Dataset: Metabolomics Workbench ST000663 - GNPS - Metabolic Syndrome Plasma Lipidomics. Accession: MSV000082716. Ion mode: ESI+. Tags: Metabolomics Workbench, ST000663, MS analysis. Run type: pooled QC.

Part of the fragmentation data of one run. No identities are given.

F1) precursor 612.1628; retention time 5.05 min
207.036 (8), 223.060 (25), 266.989 (3), 267.003 (3), 281.051 (66), 283.021 (3), 285.010 (9), 297.080 (33), 297.101 (10), 299.058 (38), 355.076 (100), 371.100 (31), 505.862 (8), 507.957 (4), 612.160 (83)

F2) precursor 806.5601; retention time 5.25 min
184.073 (21), 222.087 (1), 415.200 (1), 416.209 (1), 537.339 (3), 550.349 (2), 606.404 (1), 621.434 (2), 649.415 (1), 650.437 (2), 660.451 (2), 661.464 (21), 689.463 (2), 690.468 (2), 693.456 (1), 706.462 (1), 760.530 (1), 806.555 (100)

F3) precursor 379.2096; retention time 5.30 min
149.024 (14), 154.929 (6), 172.942 (18), 186.944 (9), 196.942 (5), 214.953 (100), 230.900 (5), 232.964 (22), 256.965 (19), 258.954 (13), 258.977 (5), 275.013 (19), 276.973 (16), 298.942 (5), 318.938 (8), 318.992 (7), 319.008 (10), 319.157 (5)

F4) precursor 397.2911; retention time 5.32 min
119.085 (5), 149.023 (34), 150.027 (14), 155.031 (16), 173.042 (30), 216.948 (11), 232.952 (6), 250.078 (7), 256.961 (21), 262.151 (4), 274.970 (5), 285.165 (13), 303.183 (8), 317.001 (4), 352.356 (5), 355.006 (5), 380.215 (24), 397.294 (100)

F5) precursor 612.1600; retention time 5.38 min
207.032 (11), 209.012 (2), 223.063 (35), 225.043 (8), 265.021 (3), 266.999 (6), 268.981 (1), 281.052 (99), 283.026 (1), 285.010 (2), 297.082 (67), 299.062 (32), 355.069 (100), 371.101 (6), 373.081 (9), 595.137 (22), 612.163 (59)

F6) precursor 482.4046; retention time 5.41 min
89.060 (10), 133.084 (19), 177.113 (20), 223.057 (13), 258.000 (13), 281.058 (19), 283.175 (95), 299.076 (8), 299.084 (13), 357.066 (13), 359.976 (7), 377.921 (7), 377.991 (15), 402.229 (13), 422.075 (10), 441.288 (27), 465.369 (38), 482.409 (100)

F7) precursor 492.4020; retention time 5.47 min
60.082 (3), 102.128 (100), 175.107 (1), 251.048 (6), 307.107 (11), 325.222 (3), 363.170 (38), 383.025 (1), 419.233 (19), 474.154 (4), 475.173 (2), 475.297 (29), 492.401 (19)

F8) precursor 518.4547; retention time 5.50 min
57.074 (3), 88.113 (52), 100.113 (2), 128.121 (5), 256.974 (7), 313.234 (2), 399.280 (24), 421.346 (26), 431.352 (22), 438.378 (12), 456.008 (10), 458.153 (10), 458.286 (12), 518.459 (100)

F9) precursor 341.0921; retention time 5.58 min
73.047 (36), 219.073 (21), 324.976 (25), 324.990 (100)

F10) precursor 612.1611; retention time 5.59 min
73.046 (5), 73.052 (9), 207.031 (23), 223.062 (23), 281.050 (88), 297.082 (58), 299.041 (3), 299.063 (21), 355.070 (100), 356.057 (3), 371.100 (17), 373.078 (10), 373.093 (3), 474.985 (4), 475.027 (8), 595.125 (35), 612.161 (99)

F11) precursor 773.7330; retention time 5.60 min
149.023 (4), 184.073 (30), 383.327 (100), 391.285 (11)

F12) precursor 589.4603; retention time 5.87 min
59.063 (18), 413.266 (5), 466.890 (3), 483.112 (1), 489.344 (2), 529.110 (4), 589.460 (100)

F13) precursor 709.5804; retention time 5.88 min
86.097 (1), 184.071 (1), 413.264 (2), 496.502 (3), 496.534 (1), 502.516 (2), 526.518 (17), 526.553 (1), 579.542 (2), 650.459 (1), 650.511 (39), 707.329 (2), 709.580 (100)

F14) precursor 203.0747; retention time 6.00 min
83.000 (57), 83.998 (3), 98.978 (2), 101.008 (100), 119.018 (19), 125.012 (7), 129.073 (4), 141.072 (16), 142.081 (9), 143.018 (33), 143.056 (43), 161.032 (20), 161.072 (5), 161.085 (5), 161.095 (7), 161.964 (5), 188.128 (23)

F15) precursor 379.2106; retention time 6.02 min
149.022 (27), 154.933 (20), 172.941 (17), 196.942 (13), 214.954 (100), 232.964 (39), 256.964 (44), 257.004 (10), 258.942 (15), 258.963 (12), 275.016 (16), 276.978 (8), 316.904 (15), 318.909 (9), 318.965 (11), 318.999 (13), 319.025 (16), 336.932 (7)

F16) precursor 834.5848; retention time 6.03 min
184.072 (16), 185.116 (2), 222.091 (2), 371.104 (2), 444.403 (2), 565.371 (3), 578.380 (2), 592.393 (2), 634.447 (3), 649.460 (3), 676.463 (2), 678.469 (4), 688.496 (5), 689.500 (24), 721.487 (5), 734.496 (3), 788.587 (4), 834.586 (100)

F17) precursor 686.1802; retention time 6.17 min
207.033 (5), 223.063 (17), 225.044 (4), 266.998 (10), 268.979 (2), 281.050 (33), 285.008 (4), 297.082 (15), 299.060 (8), 341.016 (5), 353.952 (2), 355.069 (93), 371.101 (55), 373.077 (9), 429.087 (17), 447.105 (2), 669.166 (4), 686.182 (100)

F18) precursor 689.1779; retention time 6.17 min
224.069 (11), 225.061 (18), 281.050 (29), 282.049 (16), 283.048 (35), 298.089 (12), 299.083 (14), 355.076 (31), 356.062 (20), 356.076 (42), 357.070 (66), 358.065 (21), 371.111 (15), 372.104 (12), 373.097 (52), 374.100 (42), 432.107 (10), 689.177 (100)

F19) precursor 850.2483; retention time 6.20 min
223.064 (6), 266.998 (5), 281.051 (12), 285.009 (2), 297.082 (5), 299.061 (3), 341.018 (14), 355.070 (57), 359.028 (3), 371.101 (45), 415.035 (2), 429.089 (22), 445.119 (27), 503.106 (8), 519.140 (5), 577.124 (4), 815.209 (22), 850.249 (100)

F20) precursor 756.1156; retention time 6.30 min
88.111 (5), 184.073 (100)

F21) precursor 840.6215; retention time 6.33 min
184.074 (12), 449.340 (2), 450.345 (5), 502.333 (4), 575.501 (3), 597.476 (1), 669.416 (2), 721.473 (3), 780.542 (13), 782.565 (100), 837.849 (1), 840.612 (16)

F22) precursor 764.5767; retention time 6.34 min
184.073 (1), 253.251 (1), 327.299 (1), 449.263 (2), 502.327 (1), 508.337 (1), 575.502 (9), 576.505 (1), 577.703 (1), 579.534 (55), 581.513 (5), 623.502 (21), 705.509 (4), 759.568 (1), 762.137 (1), 764.571 (100)

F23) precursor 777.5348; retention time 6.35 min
281.049 (3), 342.024 (3), 355.070 (11), 356.076 (4), 371.089 (4), 371.106 (6), 446.132 (6), 478.335 (9), 502.301 (4), 502.333 (16), 503.099 (3), 520.151 (3), 575.504 (16), 649.407 (2), 649.428 (7), 717.327 (3), 742.184 (7), 777.540 (100)

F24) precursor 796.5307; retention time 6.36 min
162.958 (2), 184.073 (5), 406.267 (1), 503.341 (1), 575.512 (1), 597.477 (1), 597.499 (1), 613.447 (1), 701.277 (1), 737.447 (10), 737.485 (4), 759.571 (3), 760.448 (1), 793.959 (1), 796.522 (100)

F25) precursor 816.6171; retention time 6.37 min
184.073 (14), 758.568 (100), 816.613 (28)

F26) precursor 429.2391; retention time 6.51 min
102.128 (2), 368.994 (8), 369.150 (13), 429.237 (100)

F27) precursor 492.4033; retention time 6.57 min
60.083 (1), 88.115 (3), 101.115 (3), 102.128 (100), 251.045 (3), 307.114 (9), 325.218 (1), 363.171 (34), 363.193 (2), 419.238 (26), 475.168 (1), 475.298 (34), 475.325 (2), 492.399 (33)

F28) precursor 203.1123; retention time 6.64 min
82.999 (51), 101.008 (100), 101.951 (24), 111.004 (14), 119.023 (12), 121.063 (4), 141.059 (5), 143.018 (39), 143.029 (14), 143.061 (9), 161.029 (7), 161.063 (40), 161.097 (2), 161.973 (12), 168.103 (13), 169.059 (10), 173.104 (5)

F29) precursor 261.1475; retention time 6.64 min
54.990 (8), 56.970 (2), 71.954 (4), 98.976 (100), 99.979 (28), 116.985 (5), 140.004 (41), 141.005 (15), 158.997 (17), 159.033 (18), 160.000 (20), 160.033 (3), 160.057 (3), 178.048 (3), 201.065 (4), 219.016 (8), 226.183 (4), 238.028 (2)

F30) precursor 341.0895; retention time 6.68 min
91.052 (32), 152.056 (41), 215.019 (97), 228.095 (83), 229.029 (100), 245.065 (52), 296.954 (19)
